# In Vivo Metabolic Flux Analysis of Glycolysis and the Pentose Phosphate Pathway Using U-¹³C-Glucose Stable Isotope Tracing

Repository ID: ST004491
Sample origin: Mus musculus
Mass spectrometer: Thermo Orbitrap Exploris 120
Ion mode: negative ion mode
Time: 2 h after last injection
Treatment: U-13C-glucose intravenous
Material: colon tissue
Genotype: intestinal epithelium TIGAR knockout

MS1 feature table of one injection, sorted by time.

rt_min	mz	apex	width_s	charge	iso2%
5.59	131.0350	1.9e6	2	1	-
5.59	399.9742	1.2e6	2	1	19
5.59	87.0451	8.8e5	1	-	-
5.59	215.8595	3.3e5	9	-	-
5.60	300.0490	1.2e6	3	1	20
5.60	230.9602	7.0e5	2	-	-
5.60	124.0074	5.2e5	3	-	-
5.60	147.0299	6.3e5	1	-	-
5.61	199.8510	1.1e6	8	-	-
5.61	218.8579	3.8e5	15	-	-
5.61	89.0244	1.0e6	7	-	-
5.61	273.9661	4.7e5	2	1	-
5.61	239.9618	3.2e5	2	-	-
5.61	200.8512	2.6e5	21	-	-
5.62	176.8953	4.4e5	4	-	-
5.62	216.8580	3.9e5	2	-	-
5.62	147.0299	1.4e6	2	1	10
5.62	129.0194	9.7e5	3	-	-
5.62	184.9547	5.8e5	2	1	8
5.62	135.0299	2.0e6	4	1	-
5.63	306.9399	5.4e5	3	1	-
5.63	192.9114	5.1e5	4	-	-
5.63	136.8917	9.3e5	8	-	-
5.63	179.0561	4.4e5	1	-	-
5.63	156.9598	3.5e5	1	1	-
5.63	172.9547	3.4e5	3	-	-
5.64	328.9372	1.6e6	3	1	10
5.64	229.0119	6.9e5	3	-	-
5.64	159.9392	3.5e5	2	-	-
5.64	114.9341	6.3e5	6	-	-
5.64	99.9257	4.4e5	4	-	-
5.64	331.9474	3.5e5	2	-	-
5.64	429.0581	2.7e5	2	1	-
5.65	176.8953	5.0e5	2	-	-
5.65	190.9860	3.7e5	9	-	-
5.65	156.9598	3.6e5	1	1	-
5.65	200.9496	2.9e5	2	1	-
5.66	191.9838	8.8e5	5	-	-
5.66	201.0255	5.6e5	5	-	-
5.67	432.9844	1.6e6	2	1	5
5.67	117.9287	1.3e6	2	-	-
5.67	192.9114	5.5e5	2	-	-
5.67	238.8701	5.3e5	7	-	-
5.67	118.9269	3.7e5	4	-	-
5.67	236.8705	2.9e5	7	-	-
5.67	338.7953	2.8e5	6	-	-
5.67	162.8934	2.4e5	8	-	-
5.67	239.8714	3.1e5	6	-	-
5.67	242.8728	3.1e5	7	-	-
5.67	85.0295	2.7e5	1	-	-
5.67	246.9551	4.8e5	2	1	-
5.67	340.7960	3.9e5	6	1	40
5.67	238.9688	2.9e5	19	-	-
5.68	195.9058	1.6e6	8	-	-
5.68	117.9287	1.5e6	2	-	-
5.68	237.8712	5.5e5	7	-	-
5.68	159.9392	3.4e5	3	1	-
5.68	337.7965	2.9e5	7	1	59
5.68	236.9713	1.9e6	9	-	-
5.68	272.8832	7.4e5	7	-	-
5.68	236.9528	4.4e5	8	-	-
5.68	135.8948	3.4e5	4	-	-
5.69	249.0477	1.3e6	2	-	-
5.69	246.0376	9.2e5	2	-	-
5.69	191.9838	8.8e5	2	-	-
5.69	244.0309	6.9e5	3	-	-
5.69	114.9493	4.4e5	2	-	-
5.69	245.0344	4.3e5	2	-	-
5.69	247.0410	3.0e5	2	-	-
5.69	240.8707	7.5e5	7	-	-
5.69	176.8952	5.3e5	2	-	-
5.69	88.0404	2.7e5	3	-	-
5.70	192.9114	6.2e5	2	-	-
5.70	191.0197	4.4e5	2	-	-
5.70	304.9790	2.6e5	7	-	-
5.70	99.9257	4.2e5	4	-	-
5.71	218.8519	1.5e6	13	1	-
5.71	199.8510	1.2e6	4	-	-
5.71	274.8723	8.2e5	1	-	-
5.71	316.7791	7.6e5	3	-	-
5.71	270.9318	4.0e5	1	-	-
5.71	292.8367	3.6e5	1	-	-
5.71	348.9729	3.1e5	2	-	-
5.71	317.7792	2.9e5	1	-	-
5.71	276.8205	2.8e5	4	-	-
5.71	487.1001	1.7e6	2	1	-
5.71	306.9400	1.6e6	1	1	-
5.71	268.9160	5.1e5	1	-	-
5.71	144.9235	4.1e5	1	-	-
5.71	538.0475	4.0e5	2	1	-
5.71	331.9474	3.8e5	1	-	-
5.71	537.0439	3.7e5	2	-	-
5.71	200.8512	2.9e5	2	-	-
5.72	294.8258	2.0e6	1	1	11
5.72	198.8932	1.9e6	1	-	-
5.72	535.0373	1.1e6	2	1	-
5.72	547.1213	5.2e5	2	1	-
5.72	152.9864	4.8e5	2	-	-
5.72	341.0044	4.0e5	2	-	-
5.72	540.0540	3.8e5	2	-	-
5.72	198.9177	3.5e5	1	-	-
5.72	602.7122	2.6e5	3	-	-
5.72	601.7147	2.5e5	2	-	-
5.72	262.8147	2.4e5	1	-	-
5.72	213.9083	1.1e6	8	-	-
5.72	683.0539	7.1e5	2	1	-
5.72	448.8153	5.9e5	3	-	-
5.72	180.8827	4.3e5	7	-	-
5.72	331.8304	3.5e5	7	-	-
5.72	469.7998	2.6e5	3	-	-
5.72	293.1794	2.5e5	5	-	-
5.72	585.0770	2.2e6	2	1	5
5.72	326.9889	4.9e5	2	-	-
5.72	212.9105	4.3e5	4	-	-
5.72	322.8261	4.0e5	3	-	-
5.72	250.8662	3.7e5	4	-	-
5.72	171.0064	2.5e5	4	-	-
5.72	781.0309	2.4e5	2	-	-
5.73	198.8932	1.9e6	3	-	-
5.73	292.9235	1.8e6	3	-	-
5.73	446.8201	1.4e6	3	-	-
5.73	349.8409	1.3e6	3	-	-
5.73	226.9963	1.2e6	2	-	-
5.73	348.8431	9.1e5	3	-	-
5.73	314.9055	6.0e5	3	-	-
5.73	334.8796	5.3e5	2	-	-
5.73	232.0220	5.0e5	2	-	-
5.73	236.9027	4.6e5	3	-	-
5.73	180.9000	3.6e5	4	-	-
5.73	168.9206	3.3e5	4	-	-
5.73	80.9633	3.1e5	3	-	-
5.73	293.0983	2.9e5	2	-	-
5.73	179.8845	1.5e6	7	-	-
5.73	89.0244	1.4e6	5	-	-
5.73	290.0882	1.4e6	2	1	21
5.73	616.1500	1.3e6	2	1	27
5.73	512.8229	1.2e6	3	1	-
5.73	391.0751	8.7e5	2	1	27
5.73	278.9497	6.9e5	3	-	-
5.73	322.0445	5.5e5	2	-	-
5.73	619.1602	4.8e5	2	1	27
5.73	350.8385	3.7e5	2	-	-
5.73	330.8794	2.7e5	3	-	-
5.73	544.7970	2.7e5	2	1	-
5.74	203.0866	1.2e6	5	-	-
5.74	201.0710	7.8e5	6	1	16
5.74	390.9002	6.5e5	3	-	-
5.74	265.1480	6.3e5	5	-	-
5.74	488.8772	3.1e5	2	-	-
5.74	251.8641	2.6e5	4	-	-
5.74	319.8266	2.5e5	2	-	-
5.74	202.0788	2.0e6	3	1	-
5.74	276.8613	6.4e5	3	-	-
5.74	316.8691	5.2e5	3	-	-
5.74	174.9470	4.2e5	5	-	-
5.74	370.0545	3.8e5	1	-	-
5.74	394.0853	3.7e5	2	1	-
5.75	116.9285	2.0e6	1	-	-
5.75	71.0138	1.6e6	2	-	-
5.75	678.8934	1.2e6	2	1	8
5.75	523.9992	4.3e5	2	-	-
5.75	386.0494	3.7e5	3	-	-
5.75	560.1404	8.3e5	2	1	-
5.75	580.9165	7.3e5	2	1	-
5.75	853.0513	6.4e5	2	1	-
5.75	430.0356	6.2e5	2	-	-
5.75	541.9630	5.6e5	2	-	-
5.75	306.9627	5.0e5	2	-	-
5.75	677.8956	3.4e5	2	-	-
5.75	775.8724	3.2e5	2	-	-
5.75	776.8709	3.0e5	2	1	-
5.76	542.9606	7.1e5	3	1	-
5.76	431.0389	6.5e5	2	1	-
5.76	72.9931	5.3e5	2	-	-
5.76	136.0243	4.7e5	2	-	-
5.76	545.9808	4.4e5	2	-	-
5.76	231.0275	4.2e5	2	-	-
5.76	579.9187	4.0e5	3	-	-
5.76	191.0197	1.3e6	5	-	-
5.76	126.9493	6.2e5	5	-	-
5.76	168.9813	1.5e6	1	-	-
5.76	134.0472	6.6e5	13	-	-
5.76	116.9830	2.6e5	2	-	-
5.77	563.0324	1.8e6	2	1	-
5.77	210.0285	1.3e6	1	-	-
5.77	323.0287	5.1e5	2	-	-
5.77	117.0104	4.9e5	3	-	-
5.77	561.0164	3.2e5	2	1	-
5.77	202.0788	1.8e6	3	-	-
5.77	204.9990	5.1e5	2	-	-
5.77	72.9931	5.0e5	2	-	-
5.77	637.0579	3.9e5	2	-	-
5.77	535.0844	3.2e5	8	-	-
5.77	664.9729	2.6e5	2	1	-
5.78	192.0180	7.6e5	1	-	-
5.78	535.0374	5.9e5	2	1	29
5.78	405.9823	4.7e5	3	-	-
5.78	308.0055	1.2e6	3	-	-
5.78	617.0180	2.5e5	2	-	-
5.79	112.0517	1.3e6	2	-	-
5.79	519.0413	1.3e6	2	1	-
5.79	289.9949	1.3e6	2	-	-
5.79	632.1001	1.1e6	2	1	-
5.79	111.0088	8.1e5	6	-	-
5.79	136.0243	3.9e5	3	-	-
5.79	828.0539	2.8e5	2	-	-
5.79	191.0197	2.1e6	1	-	-
5.79	730.0771	7.4e5	2	1	-
5.79	120.9809	5.8e5	2	-	-
5.79	501.0308	4.7e5	2	-	-
5.79	843.1361	4.3e5	1	1	-
5.79	99.9256	2.5e5	1	-	-
5.80	340.9371	1.6e6	2	1	-
5.80	338.9887	7.4e5	4	1	-
5.80	452.0477	5.3e5	2	-	-
5.80	363.9251	4.2e5	3	-	-
5.80	364.9228	4.2e5	3	-	-
5.80	786.9948	3.9e5	2	1	-
5.80	265.9482	3.7e5	2	-	-
5.80	89.0244	1.6e6	7	-	-
5.80	198.8932	1.6e6	4	-	-
5.80	409.0431	6.8e5	2	1	-
5.80	309.9539	3.8e5	3	-	-
5.80	391.0325	3.5e5	2	-	-
5.80	266.9461	3.4e5	2	-	-
5.81	673.9357	2.8e5	2	-	-
5.81	563.5442	2.5e5	3	-	-
5.81	194.9466	1.6e6	2	-	-
5.81	265.0426	6.5e5	3	-	-
5.81	141.0170	4.1e5	7	-	-
5.81	294.8257	2.0e6	2	1	-
5.81	276.8151	3.1e5	2	1	-
5.81	560.8768	2.6e5	4	-	-
5.81	348.8431	2.6e5	2	-	-
5.81	179.8920	2.4e5	4	-	-
5.82	262.0326	7.8e5	2	1	20
5.82	274.8722	6.4e5	2	-	-
5.82	316.7791	5.0e5	1	1	-
5.82	447.8180	4.1e5	2	-	-
5.82	349.8410	3.8e5	2	-	-
5.82	271.9261	3.5e5	3	-	-
5.82	292.8367	2.6e5	2	-	-
5.82	361.9579	1.6e6	2	1	9
5.82	268.9160	9.7e5	3	-	-
5.82	364.9678	8.5e5	2	1	-
5.82	100.9336	7.7e5	5	-	-
5.82	99.9257	3.7e5	5	-	-
5.82	144.9599	3.4e5	6	-	-
5.82	144.9235	3.1e5	3	-	-
5.82	184.9548	3.0e5	3	-	-
5.83	306.9400	1.2e6	3	1	-
5.83	232.9395	6.8e5	8	1	-
5.83	191.9838	6.8e5	9	-	-
5.83	172.9548	5.6e5	3	-	-
5.83	200.9497	3.4e5	2	-	-
5.83	115.9207	3.2e5	9	-	-
5.83	392.8831	5.7e5	2	-	-
5.84	228.9446	3.9e5	7	-	-
5.84	293.9084	2.4e5	5	-	-
5.84	322.0446	1.1e6	2	1	-
5.84	112.0121	4.6e5	3	-	-
5.84	391.0551	3.7e5	2	1	-
5.84	434.9274	3.6e5	4	-	-
5.84	154.9656	3.3e5	3	-	-
5.84	259.9706	2.6e5	4	-	-
5.85	237.9887	9.3e5	3	-	-
5.85	219.9781	6.8e5	3	-	-
5.85	435.9252	6.6e5	4	-	-
5.85	256.9505	6.6e5	5	-	-
5.85	303.0129	3.5e5	3	-	-
5.85	105.0193	2.7e5	2	-	-
5.85	112.0516	1.5e6	2	-	-
5.85	281.0309	7.9e5	2	1	-
5.85	478.9673	5.3e5	2	-	-
5.85	477.9697	3.4e5	2	-	-
5.85	129.0194	3.5e5	4	1	-
5.86	239.9371	1.2e6	3	-	-
5.86	117.0104	4.0e5	2	1	-
5.86	255.9526	3.3e5	5	-	-
5.86	75.0088	3.0e5	7	-	-
5.86	147.0299	2.6e5	4	-	-
5.86	170.9391	1.3e6	5	1	5
5.86	126.9493	9.0e5	7	1	-
5.86	72.0172	6.2e5	2	-	-
5.86	87.0087	5.2e5	4	-	-
5.86	173.0091	4.7e5	3	-	-
5.87	214.9289	1.1e6	2	1	7
5.87	586.0593	4.8e5	4	1	-
5.87	88.0404	3.3e5	14	-	-
5.87	100.9336	6.2e5	2	-	-
5.87	444.0912	2.9e5	2	1	-
5.88	351.0568	2.8e5	2	-	-
5.88	178.8843	1.6e6	3	-	-
5.88	197.8950	9.7e5	3	-	-
5.88	138.9707	5.4e5	1	-	-
5.88	99.9256	3.1e5	1	-	-
5.89	179.0561	4.1e5	2	-	-
5.89	259.0224	1.2e6	2	1	15
5.89	358.9476	1.1e6	2	1	12
5.89	629.1348	1.0e6	2	1	9
5.89	138.9707	7.0e5	2	-	-
5.89	262.0325	3.3e5	2	1	26
5.89	94.9808	3.2e5	2	-	-
5.89	265.0425	2.7e5	3	-	-
5.89	361.9577	2.6e5	2	1	-
5.89	364.9677	2.4e5	2	-	-
5.90	178.8843	1.5e6	3	-	-
5.90	100.9336	5.6e5	4	-	-
5.90	134.8948	2.0e6	1	-	-
5.90	199.8510	1.0e6	2	-	-
5.90	388.9582	1.4e6	2	1	14
5.90	289.0330	1.2e6	2	1	17
5.90	272.8832	1.0e6	8	-	-
5.90	200.8512	2.8e5	8	-	-
5.91	117.9287	1.1e6	7	-	-
5.91	136.8917	8.1e5	4	-	-
5.91	192.9114	5.6e5	4	-	-
5.91	118.9269	2.5e5	5	-	-
5.91	215.8595	3.4e5	8	-	-
5.91	124.0074	3.0e5	1	-	-
5.91	200.9496	2.9e5	4	-	-
5.92	292.8367	3.3e5	7	1	-
5.92	276.8205	2.7e5	7	-	-
5.92	191.0197	1.4e6	4	-	-
5.92	316.7790	8.5e5	5	1	10
5.92	306.9399	8.0e5	4	-	-
5.93	135.0299	1.7e6	7	1	-
5.93	296.8201	1.2e6	4	1	6
5.93	89.0244	1.1e6	2	-	-
5.93	302.0647	5.0e5	2	1	-
5.93	197.8950	8.4e5	2	-	-
5.93	194.9005	3.8e5	2	-	-
5.94	218.8519	1.5e6	8	-	-
5.94	199.8510	1.3e6	4	-	-
5.94	274.8722	8.0e5	5	-	-
5.94	502.9202	4.1e5	2	1	-
5.94	519.9331	2.8e5	2	1	-
5.94	557.8893	2.7e5	3	1	-
5.94	461.9760	7.7e5	2	1	8
5.94	365.0607	3.6e5	2	-	-
5.94	459.9121	3.6e5	3	-	-
5.94	190.9860	3.0e5	10	-	-
5.94	159.9392	2.8e5	14	-	-
5.94	458.9146	2.8e5	2	-	-
5.95	96.9696	1.7e6	1	-	-
5.95	268.9160	7.2e5	2	-	-
5.95	176.8953	4.6e5	6	-	-
5.95	179.0561	4.3e5	8	-	-
5.95	367.0675	3.6e5	2	1	-
5.95	366.0640	2.7e5	2	-	-
5.95	129.0193	6.3e5	1	-	-
5.95	192.9114	5.0e5	4	-	-
5.95	134.0472	4.5e5	1	-	-
5.96	114.9341	5.4e5	7	-	-
5.96	141.0169	4.5e5	9	-	-
5.97	130.0227	6.0e5	1	-	-
5.97	118.9269	3.0e5	3	-	-
5.97	235.9789	2.7e5	19	-	-
5.98	86.0328	8.0e5	1	-	-
5.98	173.0091	2.2e6	2	1	10
5.98	130.0227	9.6e5	2	-	-
5.98	136.8917	8.5e5	11	-	-
5.98	131.0261	3.2e5	2	-	-
5.98	387.1174	3.2e5	3	1	-
5.98	112.0121	3.1e5	7	-	-
5.99	199.8510	9.3e5	2	-	-
5.99	234.8722	3.0e5	8	-	-
6.00	191.0197	8.5e5	2	-	-
6.00	176.8953	5.1e5	4	-	-
6.00	237.8712	2.6e5	9	-	-
6.00	192.9114	5.8e5	2	-	-
6.00	240.8707	4.8e5	7	-	-
6.00	238.8701	3.1e5	8	-	-
6.01	117.9287	1.5e6	8	-	-
6.01	118.9269	4.0e5	2	-	-
6.01	190.9860	3.2e5	9	-	-
6.01	89.0244	1.0e6	3	-	-
6.02	141.0169	4.9e5	4	-	-
6.02	114.9493	4.3e5	3	-	-
6.02	192.0230	3.9e5	2	-	-
6.02	191.9838	8.5e5	15	1	-
6.03	192.0230	4.7e5	1	-	-
6.03	88.0404	2.7e5	5	-	-
6.04	481.0657	3.0e5	4	-	-
6.04	71.0138	6.7e5	3	-	-
6.04	159.9392	3.8e5	6	-	-
6.04	482.0631	3.0e5	4	-	-
6.04	280.0356	2.9e5	4	-	-
6.04	242.0799	1.7e6	5	-	-
6.04	89.0244	1.1e6	4	-	-
6.04	99.9257	4.0e5	10	-	-
6.04	608.2121	3.5e5	3	-	-
6.04	147.0299	3.3e5	4	-	-
6.05	196.8949	3.4e5	2	-	-
6.05	284.9819	2.8e5	5	-	-
6.06	179.0561	4.1e5	51	-	-
6.06	129.0194	3.1e5	2	-	-
6.08	126.9493	3.7e5	3	-	-
6.08	356.9898	5.2e5	2	1	15
6.08	377.9935	4.8e5	2	-	-
